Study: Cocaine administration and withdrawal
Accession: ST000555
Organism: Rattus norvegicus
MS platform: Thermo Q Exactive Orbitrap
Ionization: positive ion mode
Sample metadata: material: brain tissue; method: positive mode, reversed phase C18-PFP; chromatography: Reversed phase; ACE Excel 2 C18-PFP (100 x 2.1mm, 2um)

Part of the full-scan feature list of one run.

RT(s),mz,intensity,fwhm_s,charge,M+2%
151,416.1,1.1e6,3,1,8
151,360.0,2.1e5,2,-,-
151,536.2,1.7e5,4,-,-
151,598.1,1.3e5,3,-,-
152,169.2,7.4e6,2,-,-
152,186.1,2.3e6,2,-,-
152,170.2,1.9e6,2,1,-
152,187.0,7.6e5,2,1,-
152,336.8,7.0e5,2,-,-
152,337.9,3.1e5,2,1,-
152,335.8,2.8e5,2,-,-
152,191.2,2.0e5,2,-,-
152,358.1,1.7e5,3,-,-
152,447.8,1.3e5,2,-,-
152,168.2,1.2e6,2,-,-
152,352.8,6.1e5,2,1,9
152,573.8,2.0e5,2,-,-
152,724.1,1.5e5,2,1,22
152,335.1,1.3e5,3,-,-
152,574.8,1.3e5,2,1,-
153,352.0,3.0e5,2,-,-
153,261.2,2.2e5,2,1,-
153,368.1,6.4e5,2,-,-
154,185.1,6.1e6,3,-,-
154,368.8,2.3e6,2,1,4
154,201.9,1.1e6,3,1,-
154,201.4,3.3e5,3,-,-
154,385.6,2.6e5,3,1,-
154,390.9,1.7e5,3,1,-
154,606.0,1.6e5,2,1,23
154,207.1,1.5e5,3,-,-
154,95.8,2.5e5,3,-,-
155,531.6,2.3e5,2,-,-
155,592.1,1.7e5,3,1,-
155,194.1,1.2e5,4,-,-
156,401.8,7.1e5,4,1,5
156,415.7,8.0e5,2,1,-
156,190.1,3.3e5,7,-,-
156,567.0,3.2e5,3,-,-
156,755.3,1.3e5,3,-,-
